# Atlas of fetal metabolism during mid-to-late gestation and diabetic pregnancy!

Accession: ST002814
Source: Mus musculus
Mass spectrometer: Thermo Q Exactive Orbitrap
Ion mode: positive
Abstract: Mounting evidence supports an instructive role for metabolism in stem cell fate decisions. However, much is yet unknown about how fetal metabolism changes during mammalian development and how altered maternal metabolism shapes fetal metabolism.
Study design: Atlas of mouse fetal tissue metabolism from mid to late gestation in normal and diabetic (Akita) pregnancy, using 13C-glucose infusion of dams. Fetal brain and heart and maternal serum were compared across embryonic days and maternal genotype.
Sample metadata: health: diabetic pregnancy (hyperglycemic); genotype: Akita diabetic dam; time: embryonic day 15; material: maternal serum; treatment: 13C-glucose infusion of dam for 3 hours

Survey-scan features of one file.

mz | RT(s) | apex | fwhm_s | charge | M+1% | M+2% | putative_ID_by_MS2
315.1989 | 719 | 6.2e5 | 24 | 1 | 14 | - | C12H28N4NaO4+
148.1094 | 719 | 6.1e5 | 24 | 1 | 6 | 2 |
191.1019 | 719 | 5.2e5 | 24 | 1 | 7 | - | C7H15N2O4+
147.0655 | 722 | 8.7e5 | 27 | 1 | 6 | - |
147.0914 | 722 | 5.9e5 | 24 | 1 | 6 | - |
118.0861 | 722 | 4.0e5 | 14 | - | - | - |
118.0862 | 742 | 5.0e5 | 27 | - | - | - |
175.1783 | 746 | 4.2e5 | 20 | 1 | 9 | - |
386.2051 | 746 | 3.8e5 | 23 | 1 | 15 | 5 |
175.1184 | 749 | 4.3e7 | 30 | 1 | 8 | 1 |
197.1003 | 749 | 6.7e5 | 26 | 1 | 8 | - |
176.1160 | 749 | 5.9e5 | 33 | 1 | 13 | - |
175.0572 | 752 | 4.3e5 | 37 | 1 | 8 | - |
175.1438 | 755 | 4.9e5 | 33 | 1 | 8 | - |
118.0862 | 762 | 5.2e5 | 145 | - | - | - | C5H12NO2+
189.1340 | 772 | 7.7e6 | 27 | 1 | 8 | - | Homoarginine, C7H16N4O2 [M+H]+
104.0708 | 841 | 4.4e5 | 259 | 1 | 5 | - |
234.0763 | 926 | 3.8e5 | 239 | - | - | - |
118.0862 | 978 | 5.3e5 | 515 | - | - | - | C5H12NO2+
128.9912 | 981 | 5.3e5 | 23 | - | - | - |
128.9153 | 981 | 4.1e5 | 23 | - | - | - |
128.9532 | 984 | 5.3e7 | 23 | 1 | 1 | 1 |
168.9454 | 984 | 2.8e7 | 23 | 1 | 1 | 1 |
234.9169 | 984 | 1.5e7 | 20 | 1 | 2 | 1 |
296.9169 | 984 | 9.4e6 | 20 | 1 | 4 | 2 |
274.9091 | 984 | 7.9e6 | 20 | 1 | 3 | 2 |
318.8988 | 984 | 6.6e6 | 20 | 1 | 3 | 2 |
380.8988 | 984 | 4.7e6 | 20 | 1 | 5 | 2 |
274.9349 | 984 | 3.9e6 | 23 | 1 | 4 | 2 |
526.8812 | 984 | 3.5e6 | 20 | 1 | 8 | 4 |
358.9170 | 984 | 3.4e6 | 20 | 1 | 5 | 2 |
212.9351 | 984 | 3.2e6 | 23 | 1 | 3 | 2 |
340.8805 | 984 | 3.1e6 | 20 | 1 | 4 | 2 |
106.9716 | 984 | 2.3e6 | 26 | 1 | 1 | - |
402.8808 | 984 | 2.2e6 | 20 | 1 | 5 | 3 |
464.8810 | 984 | 2.0e6 | 20 | 1 | 6 | 3 |
252.9273 | 984 | 1.9e6 | 20 | 1 | 2 | - |
548.8630 | 984 | 1.8e6 | 20 | 1 | 8 | 4 |
486.8628 | 984 | 1.4e6 | 20 | 1 | 6 | 3 |
380.8731 | 984 | 1.4e6 | 20 | 1 | 3 | - |
632.8450 | 984 | 1.4e6 | 20 | 1 | 9 | 4 |
610.8631 | 984 | 1.3e6 | 20 | 1 | 8 | 5 |
424.8627 | 984 | 1.1e6 | 20 | 1 | 6 | - |
442.8991 | 984 | 1.1e6 | 20 | 1 | 7 | 3 |
716.8268 | 984 | 1.1e6 | 20 | 1 | 9 | 4 |
694.8450 | 984 | 9.3e5 | 20 | 1 | 9 | 6 |
570.8449 | 984 | 9.2e5 | 20 | 1 | 9 | 4 |
446.8444 | 984 | 7.9e5 | 20 | 1 | 5 | - |
800.8089 | 984 | 6.9e5 | 20 | 1 | 12 | 6 |
654.8269 | 984 | 6.5e5 | 20 | 1 | 7 | - |
778.8270 | 984 | 5.2e5 | 20 | 1 | 9 | 6 |
208.9378 | 984 | 4.8e5 | 23 | - | - | - |
884.7913 | 984 | 4.3e5 | 20 | 1 | 13 | - |
508.8448 | 984 | 4.1e5 | 20 | - | - | - |
128.9373 | 988 | 6.3e5 | 23 | - | - | - |
128.9693 | 991 | 5.9e5 | 26 | - | - | - |
128.9140 | 991 | 5.7e5 | 16 | - | - | - |
78.9560 | 994 | 3.3e6 | 13 | - | - | - |
290.8830 | 994 | 2.5e6 | 16 | 1 | 2 | 7 |
334.8726 | 994 | 2.1e6 | 16 | 1 | 3 | 7 |
396.8728 | 994 | 1.6e6 | 16 | 1 | 4 | 5 |
542.8551 | 994 | 1.4e6 | 13 | 1 | 6 | 8 |
374.8909 | 994 | 9.6e5 | 20 | 1 | 6 | 5 |
356.8543 | 994 | 9.4e5 | 16 | - | - | - |
418.8548 | 994 | 6.8e5 | 13 | - | - | - |
480.8548 | 994 | 6.8e5 | 13 | - | - | - |
564.8369 | 994 | 6.1e5 | 16 | - | - | - |
458.8729 | 994 | 5.6e5 | 16 | - | - | - |
396.8469 | 994 | 4.7e5 | 16 | - | - | - |
648.8188 | 994 | 4.5e5 | 16 | - | - | - |
502.8366 | 994 | 4.5e5 | 16 | - | - | - |
626.8370 | 994 | 4.1e5 | 16 | - | - | - |
184.9194 | 998 | 1.0e7 | 23 | 1 | 1 | 7 |
250.8908 | 998 | 5.5e6 | 20 | 1 | 2 | 8 |
312.8907 | 998 | 3.2e6 | 20 | 1 | 3 | 6 |
228.9090 | 998 | 2.1e6 | 23 | 1 | 2 | 7 |
290.9089 | 998 | 1.2e6 | 23 | 1 | 4 | 7 |
558.8289 | 998 | 9.7e5 | 20 | 1 | 9 | 16 |
268.9012 | 998 | 7.8e5 | 20 | - | - | - |
372.8283 | 998 | 6.1e5 | 16 | - | - | - |
580.8108 | 998 | 5.5e5 | 16 | - | - | - |
144.9454 | 998 | 3.8e5 | 13 | - | - | - |
144.9270 | 1001 | 3.1e7 | 27 | 1 | 1 | 8 |
266.8646 | 1001 | 4.5e6 | 23 | 1 | 2 | 14 |
328.8646 | 1001 | 2.5e6 | 20 | 1 | 4 | 13 |
306.8569 | 1001 | 1.7e6 | 20 | - | - | - |
350.8465 | 1001 | 1.4e6 | 20 | 1 | 3 | 13 |
412.8468 | 1001 | 1.1e6 | 20 | 1 | 6 | 16 |
474.8469 | 1001 | 5.1e5 | 20 | - | - | - |
596.7847 | 1001 | 4.9e5 | 16 | 1 | 13 | 25 |
496.8287 | 1001 | 4.5e5 | 20 | - | - | - |
388.8021 | 1001 | 4.1e5 | 23 | - | - | - |
434.8287 | 1001 | 3.8e5 | 20 | - | - | - |
200.8932 | 1004 | 8.0e6 | 27 | 1 | 1 | 15 |
78.9561 | 1004 | 4.1e6 | 30 | - | - | - |
244.8828 | 1004 | 1.8e6 | 27 | 1 | 2 | 14 |
306.8827 | 1004 | 1.3e6 | 27 | - | - | - |
122.9453 | 1004 | 1.2e6 | 33 | - | - | - |
322.8308 | 1004 | 1.1e6 | 23 | - | - | - |
366.8204 | 1004 | 1.0e6 | 23 | 1 | 4 | 22 |
428.8206 | 1004 | 1.0e6 | 23 | 1 | 6 | 24 |
574.8028 | 1004 | 9.3e5 | 20 | 1 | 7 | 23 |
390.8648 | 1004 | 6.9e5 | 20 | - | - | - |
490.8207 | 1004 | 5.4e5 | 20 | - | - | - |
612.7585 | 1004 | 4.3e5 | 20 | - | - | - |
512.8028 | 1004 | 4.2e5 | 20 | - | - | - |
160.9008 | 1007 | 2.6e7 | 30 | 1 | 1 | 15 |
94.9298 | 1007 | 4.5e6 | 16 | - | - | - |
282.8384 | 1007 | 3.3e6 | 26 | 1 | 2 | 21 |
344.8385 | 1007 | 1.9e6 | 23 | 1 | 3 | 20 |
590.7766 | 1007 | 8.0e5 | 23 | 1 | 7 | 32 |
444.7944 | 1007 | 7.8e5 | 26 | - | - | - |
406.8387 | 1007 | 6.0e5 | 23 | 1 | 5 | 22 |
382.7942 | 1007 | 5.8e5 | 26 | - | - | - |
216.8671 | 1011 | 3.2e6 | 33 | 1 | 1 | 22 |
260.8567 | 1011 | 2.3e6 | 30 | 1 | 2 | 21 |
298.8123 | 1011 | 1.4e6 | 30 | 1 | 3 | 29 |
138.9190 | 1011 | 1.2e6 | 40 | - | - | - |
322.8567 | 1011 | 1.1e6 | 30 | 1 | 3 | 22 |
360.8123 | 1011 | 9.2e5 | 30 | 1 | 3 | 29 |
606.7505 | 1011 | 5.2e5 | 23 | 1 | 8 | 35 |
422.8125 | 1011 | 4.2e5 | 27 | - | - | - |
338.8046 | 1011 | 4.1e5 | 30 | - | - | - |
506.7947 | 1011 | 4.0e5 | 26 | - | - | - |
176.8747 | 1014 | 9.7e6 | 33 | 1 | 1 | 21 |
276.8305 | 1014 | 7.5e5 | 33 | - | - | - |
96.9279 | 1014 | 7.3e5 | 40 | - | - | - |
338.8305 | 1014 | 4.2e5 | 33 | - | - | - |
232.8409 | 1014 | 4.0e5 | 33 | - | - | - |
250.0500 | 1031 | 7.9e5 | 78 | 1 | 8 | 8 | C7H17KNO4S+
128.9532 | 1194 | 4.0e5 | 122 | 1 | 1 | - |
234.0763 | 1366 | 5.7e5 | 77 | 1 | 7 | 8 |
